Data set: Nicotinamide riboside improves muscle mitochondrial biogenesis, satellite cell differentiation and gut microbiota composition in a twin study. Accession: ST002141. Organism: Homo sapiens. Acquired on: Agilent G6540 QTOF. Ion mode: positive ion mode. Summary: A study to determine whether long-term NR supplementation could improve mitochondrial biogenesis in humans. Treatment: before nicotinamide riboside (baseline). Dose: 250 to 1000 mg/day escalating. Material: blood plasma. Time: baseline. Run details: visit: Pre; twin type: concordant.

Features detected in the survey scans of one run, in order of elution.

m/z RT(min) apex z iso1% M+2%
794.650 10.75 4.4e2 - - -
756.633 10.75 4.2e2 - - -
235.001 10.76 6.4e2 - - -
174.954 10.76 4.1e2 - - -
279.159 10.77 5.3e2 - - -
131.929 10.78 4.1e2 - - -
123.055 10.80 6.0e2 - - -
172.956 10.81 6.6e2 - - -
135.054 10.82 4.8e2 - - -
139.049 10.84 5.4e2 - - -
676.674 10.84 4.5e2 - - -
700.626 10.85 1.0e3 1 31 -
225.127 10.85 4.7e2 - - -
237.232 10.85 4.4e2 - - -
683.602 10.86 5.8e2 1 69 -
279.161 10.86 5.4e2 - - -
820.737 10.86 4.9e2 - - -
606.383 10.86 4.9e2 - - -
768.701 10.87 6.3e2 - - -
566.571 10.87 5.3e2 - - -
808.736 10.87 4.8e2 - - -
794.719 10.87 4.5e2 - - -
378.326 10.88 6.0e2 - - -
223.988 10.88 5.2e2 - - -
823.755 10.88 4.9e2 - - -
874.782 10.88 4.2e2 1 76 -
796.735 10.89 5.4e2 1 60 -
849.773 10.89 5.0e2 - - -
834.751 10.89 4.8e2 - - -
810.753 10.89 4.6e2 - - -
824.764 10.90 5.4e2 - - -
557.450 10.90 4.4e2 - - -
112.039 10.91 6.9e2 - - -
822.752 10.91 5.1e2 - - -
300.202 10.92 5.5e2 - - -
848.771 10.93 5.8e2 - - -
585.479 10.93 5.4e2 - - -
243.207 10.93 4.3e2 - - -
902.815 10.94 5.5e2 1 58 -
257.224 10.94 4.6e2 - - -
381.342 10.94 4.6e2 - - -
227.172 10.95 7.6e2 - - -
675.676 10.96 9.4e2 - - -
89.060 10.96 6.3e2 - - -
226.123 10.96 5.0e2 - - -
572.456 10.96 4.2e2 - - -
497.422 10.98 6.9e2 - - -
211.088 10.98 4.0e2 - - -
136.050 10.99 8.9e2 - - -
365.343 10.99 7.2e2 - - -
114.065 10.99 4.0e2 - - -
381.339 11.00 6.3e2 - - -
256.265 11.01 6.9e2 - - -
440.382 11.01 4.8e2 - - -
245.193 11.02 6.7e2 - - -
676.683 11.02 4.6e2 - - -
123.095 11.03 7.4e2 - - -
137.070 11.03 7.0e2 - - -
392.288 11.04 6.2e2 - - -
408.331 11.05 6.2e2 - - -
213.145 11.05 5.8e2 - - -
316.322 11.05 4.9e2 - - -
367.375 11.06 4.6e2 - - -
114.055 11.07 8.1e2 - - -
337.326 11.07 7.3e2 - - -
226.122 11.07 6.5e2 - - -
89.060 11.07 5.0e2 - - -
196.125 11.07 4.9e2 - - -
251.154 11.07 4.2e2 - - -
203.063 11.08 1.1e3 - - -
283.173 11.08 5.3e2 - - -
240.197 11.08 4.5e2 - - -
454.372 11.08 4.5e2 - - -
356.312 11.08 4.3e2 - - -
422.347 11.09 6.1e2 - - -
629.500 11.09 5.8e2 - - -
256.228 11.09 5.2e2 - - -
138.103 11.09 4.4e2 - - -
193.146 11.09 4.3e2 - - -
214.180 11.10 7.8e2 - - -
326.341 11.10 5.2e2 - - -
111.055 11.11 5.3e2 - - -
313.330 11.12 5.5e2 - - -
394.319 11.12 5.1e2 - - -
703.540 11.12 4.5e2 - - -
659.511 11.12 4.4e2 - - -
223.217 11.12 4.3e2 - - -
672.527 11.13 8.1e2 1 34 -
234.097 11.13 8.0e2 - - -
306.280 11.13 4.9e2 - - -
300.290 11.13 4.6e2 - - -
126.056 11.13 4.0e2 - - -
351.330 11.14 1.1e3 - - -
325.205 11.14 6.6e2 - - -
169.086 11.14 6.2e2 - - -
676.678 11.14 5.2e2 - - -
429.339 11.14 4.9e2 - - -
305.265 11.14 4.2e2 - - -
149.073 11.15 4.5e2 - - -
216.198 11.15 4.3e2 - - -
147.091 11.15 4.1e2 - - -
498.399 11.16 5.5e2 - - -
688.512 11.16 4.6e2 - - -
123.095 11.17 1.1e3 - - -
381.342 11.17 6.6e2 - - -
107.070 11.17 5.1e2 - - -
711.211 11.17 4.5e2 - - -
242.150 11.17 4.4e2 - - -
746.556 11.17 4.4e2 - - -
558.443 11.17 4.1e2 - - -
262.251 11.18 5.5e2 - - -
114.091 11.19 1.1e3 - - -
462.321 11.19 5.9e2 - - -
448.248 11.19 4.5e2 - - -
297.242 11.20 5.2e2 - - -
290.286 11.20 4.5e2 - - -
251.184 11.21 6.5e2 - - -
364.309 11.21 5.3e2 - - -
224.127 11.21 5.1e2 - - -
311.186 11.21 5.0e2 - - -
230.175 11.22 7.0e2 - - -
277.200 11.23 8.4e2 - - -
200.164 11.23 6.3e2 - - -
123.056 11.23 5.9e2 - - -
133.076 11.23 4.7e2 - - -
349.296 11.23 4.6e2 - - -
227.173 11.24 1.7e3 - - -
566.568 11.24 7.0e2 - - -
585.476 11.24 4.9e2 - - -
234.100 11.24 4.5e2 - - -
146.060 11.24 4.0e2 - - -
300.203 11.25 8.5e2 - - -
319.285 11.25 7.7e2 - - -
172.132 11.25 5.0e2 - - -
547.398 11.25 4.7e2 1 50 -
508.545 11.25 4.1e2 - - -
325.200 11.26 6.8e2 - - -
211.170 11.26 4.9e2 - - -
388.252 11.26 4.8e2 - - -
392.284 11.26 4.7e2 - - -
257.223 11.27 9.9e2 - - -
760.578 11.27 4.3e2 - - -
237.232 11.28 7.4e2 - - -
484.382 11.28 4.1e2 - - -
484.410 11.28 4.0e2 - - -
123.096 11.29 1.7e3 - - -
372.273 11.29 8.8e2 - - -
758.567 11.29 7.4e2 - - -
290.282 11.29 5.6e2 - - -
640.521 11.29 4.6e2 - - -
351.327 11.30 6.7e2 - - -
213.139 11.30 6.5e2 - - -
181.132 11.30 6.5e2 - - -
209.163 11.30 5.7e2 - - -
272.258 11.30 5.0e2 - - -
383.398 11.30 4.1e2 - - -
277.199 11.31 9.4e2 - - -
145.076 11.31 6.7e2 - - -
344.226 11.31 5.2e2 - - -
924.011 11.31 5.0e2 - - -
628.498 11.32 9.0e2 - - -
352.324 11.32 5.7e2 - - -
272.255 11.32 5.2e2 - - -
782.569 11.32 4.9e2 1 58 -
309.298 11.33 8.4e2 - - -
147.983 11.33 7.5e2 - - -
92.933 11.35 8.0e2 - - -
347.316 11.35 6.9e2 - - -
110.060 11.35 6.1e2 - - -
223.988 11.35 5.5e2 - - -
228.229 11.35 4.4e2 - - -
256.228 11.37 5.8e2 - - -
452.356 11.37 5.2e2 - - -
224.127 11.37 4.8e2 - - -
112.040 11.38 5.5e2 - - -
149.024 11.38 4.6e2 - - -
432.281 11.38 4.1e2 - - -
381.340 11.39 8.6e2 - - -
629.505 11.39 4.7e2 - - -
200.129 11.39 4.1e2 - - -
153.138 11.39 4.0e2 - - -
279.160 11.40 5.1e2 - - -
372.346 11.40 4.4e2 - - -
760.580 11.40 4.3e2 - - -
256.264 11.41 1.0e3 - - -
133.077 11.41 6.0e2 - - -
306.278 11.41 5.0e2 - - -
484.409 11.41 4.5e2 - - -
239.082 11.42 1.2e3 - - -
243.134 11.42 7.5e2 - - -
181.170 11.42 4.9e2 - - -
337.328 11.43 7.4e2 - - -
344.227 11.43 7.0e2 - - -
227.211 11.43 5.4e2 - - -
369.347 11.43 4.9e2 - - -
466.375 11.43 4.1e2 - - -
199.132 11.44 9.4e2 - - -
334.309 11.44 7.7e2 - - -
134.096 11.44 7.2e2 - - -
139.050 11.45 9.5e2 - - -
153.099 11.45 4.7e2 - - -
200.163 11.46 5.5e2 - - -
213.195 11.47 5.2e2 - - -
327.202 11.47 4.9e2 - - -
111.091 11.47 4.6e2 - - -
410.347 11.47 4.5e2 - - -
566.569 11.48 5.8e2 - - -
242.223 11.48 5.3e2 - - -
147.055 11.48 4.6e2 - - -
547.402 11.48 4.3e2 - - -
200.200 11.48 4.3e2 - - -
394.318 11.48 4.2e2 - - -
227.174 11.49 1.8e3 - - -
144.138 11.49 4.9e2 - - -
406.203 11.49 4.6e2 - - -
528.429 11.49 4.3e2 - - -
134.080 11.49 4.2e2 - - -
107.070 11.50 5.8e2 - - -
167.154 11.50 4.6e2 - - -
172.097 11.50 4.1e2 - - -
138.102 11.51 5.8e2 - - -
440.355 11.51 5.4e2 - - -
372.349 11.51 4.8e2 - - -
125.070 11.51 4.6e2 - - -
230.177 11.52 1.0e3 - - -
454.377 11.52 6.4e2 - - -
216.194 11.53 6.3e2 - - -
392.346 11.53 4.3e2 - - -
200.202 11.53 4.0e2 - - -
258.207 11.53 4.0e2 - - -
256.228 11.54 5.8e2 - - -
208.169 11.54 5.4e2 - - -
297.242 11.54 4.9e2 - - -
243.137 11.54 4.9e2 - - -
410.353 11.54 4.4e2 - - -
209.200 11.54 4.2e2 - - -
440.384 11.54 4.2e2 - - -
213.142 11.55 6.8e2 - - -
396.359 11.55 5.6e2 - - -
604.383 11.55 5.1e2 - - -
311.221 11.55 4.4e2 - - -
508.545 11.55 4.3e2 - - -
145.985 11.56 1.6e3 - - -
378.325 11.56 1.0e3 - - -
267.203 11.56 4.1e2 - - -
429.336 11.57 6.8e2 - - -
408.332 11.58 6.2e2 - - -
116.070 11.58 5.5e2 - - -
185.165 11.58 4.9e2 - - -
716.547 11.58 4.1e2 - - -
732.548 11.59 4.6e2 - - -
112.039 11.59 4.4e2 - - -
176.143 11.60 7.1e2 - - -
89.060 11.60 5.6e2 - - -
343.296 11.60 5.4e2 - - -
327.204 11.60 4.8e2 - - -
149.023 11.60 4.8e2 - - -
392.288 11.60 4.6e2 - - -
280.240 11.60 4.3e2 - - -
150.076 11.60 4.0e2 - - -
300.202 11.61 6.8e2 - - -
453.343 11.61 6.5e2 - - -
164.143 11.61 6.0e2 - - -
708.507 11.61 4.5e2 - - -
182.138 11.61 4.5e2 - - -
153.104 11.61 4.0e2 - - -
195.185 11.62 8.1e2 - - -
498.399 11.62 5.8e2 - - -
394.315 11.62 4.6e2 - - -
126.110 11.62 4.1e2 - - -
283.175 11.63 6.7e2 - - -
228.229 11.63 4.9e2 - - -
319.285 11.64 7.8e2 - - -
462.321 11.65 7.1e2 - - -
333.302 11.65 6.4e2 - - -
243.210 11.65 4.8e2 - - -
129.103 11.66 8.4e2 - - -
337.325 11.66 8.4e2 - - -
224.131 11.66 6.6e2 - - -
181.169 11.66 6.2e2 - - -
226.122 11.66 5.4e2 - - -
240.198 11.66 4.8e2 - - -
212.145 11.67 2.0e3 - - -
243.206 11.67 9.8e2 - - -
334.306 11.67 8.4e2 - - -
178.123 11.67 4.7e2 - - -
147.055 11.67 4.5e2 - - -
311.187 11.67 4.3e2 - - -
585.475 11.68 7.8e2 - - -
484.400 11.68 6.4e2 - - -
125.071 11.68 5.5e2 - - -
152.100 11.68 5.0e2 - - -
208.137 11.68 4.8e2 - - -
349.293 11.68 4.1e2 - - -
213.196 11.69 8.0e2 - - -
547.394 11.69 5.5e2 - - -
283.281 11.69 4.5e2 - - -
180.100 11.69 4.1e2 - - -
178.159 11.70 1.3e3 - - -
251.154 11.70 8.4e2 - - -
394.164 11.70 8.3e2 - - -
288.253 11.70 4.5e2 - - -
153.138 11.71 6.2e2 - - -
383.400 11.71 6.1e2 - - -
256.176 11.71 5.3e2 - - -
239.149 11.72 1.0e3 - - -
365.344 11.72 7.7e2 - - -
150.076 11.72 6.4e2 - - -
255.207 11.72 4.9e2 - - -
227.174 11.73 1.9e3 - - -
194.118 11.73 1.6e3 - - -
234.221 11.73 9.6e2 - - -
193.143 11.73 9.0e2 - - -
454.373 11.73 5.3e2 - - -
142.122 11.73 4.2e2 - - -
563.467 11.73 4.0e2 - - -
195.149 11.74 1.3e3 - - -
237.230 11.74 8.1e2 - - -
392.288 11.74 6.4e2 - - -
272.258 11.74 5.9e2 - - -
498.411 11.74 5.8e2 - - -
243.136 11.75 7.6e2 - - -
213.143 11.75 7.0e2 - - -
256.173 11.75 5.5e2 - - -
312.159 11.75 4.4e2 - - -
167.153 11.75 4.1e2 - - -
200.164 11.76 5.6e2 - - -
708.508 11.76 5.2e2 - - -
242.222 11.77 7.8e2 - - -
201.102 11.77 4.5e2 - - -
294.254 11.77 4.1e2 - - -
230.176 11.78 6.8e2 - - -
688.521 11.78 6.4e2 - - -
547.402 11.78 4.8e2 - - -
110.060 11.78 4.6e2 - - -
629.502 11.78 4.6e2 - - -
367.375 11.78 4.1e2 - - -
234.099 11.79 5.8e2 - - -
429.337 11.79 4.9e2 - - -
251.184 11.80 6.9e2 - - -
422.350 11.80 6.6e2 - - -
336.278 11.80 4.3e2 - - -
528.438 11.80 4.3e2 - - -
235.130 11.81 6.1e2 - - -
452.358 11.81 5.1e2 - - -
645.500 11.81 4.9e2 - - -
171.101 11.81 4.3e2 - - -
157.134 11.82 7.6e2 - - -
223.216 11.82 6.8e2 - - -
123.055 11.82 6.3e2 - - -
210.156 11.82 4.8e2 - - -
174.128 11.82 4.3e2 - - -
150.077 11.82 4.0e2 - - -
469.393 11.83 1.2e3 - - -
547.397 11.83 5.0e2 - - -
111.056 11.83 4.9e2 - - -
145.076 11.83 4.7e2 - - -
528.427 11.83 4.6e2 - - -
453.347 11.83 4.5e2 - - -
199.182 11.84 5.3e2 - - -
396.355 11.84 5.1e2 - - -
223.988 11.84 4.5e2 - - -
171.151 11.85 5.9e2 - - -
252.207 11.85 5.7e2 - - -
268.228 11.85 5.5e2 - - -
406.200 11.85 4.7e2 - - -
185.164 11.85 4.6e2 - - -
216.196 11.86 6.0e2 - - -
251.129 11.86 4.6e2 - - -
341.132 11.86 4.5e2 - - -
178.122 11.86 4.1e2 - - -
311.185 11.86 4.1e2 - - -
162.128 11.87 1.2e3 - - -
214.181 11.87 9.3e2 - - -
309.298 11.87 7.8e2 - - -
209.164 11.87 7.7e2 - - -
133.079 11.87 6.9e2 - - -
112.039 11.87 5.6e2 - - -
157.170 11.87 5.5e2 - - -
138.103 11.87 4.4e2 - - -
340.284 11.87 4.3e2 - - -
239.149 11.88 1.2e3 - - -
199.179 11.88 7.2e2 - - -
114.064 11.88 6.6e2 - - -
352.321 11.88 6.1e2 - - -
280.238 11.88 4.8e2 - - -
144.138 11.88 4.7e2 - - -
392.293 11.88 4.1e2 - - -
306.279 11.90 6.2e2 - - -
347.315 11.90 5.9e2 - - -
382.331 11.91 4.3e2 - - -
422.345 11.92 6.3e2 - - -
454.370 11.92 5.2e2 - - -
235.132 11.92 4.9e2 - - -
199.129 11.93 1.3e3 - - -
358.092 11.93 1.0e3 - - -
364.309 11.94 6.9e2 - - -
89.059 11.94 6.1e2 - - -
703.541 11.94 4.4e2 - - -
277.199 11.95 9.3e2 - - -
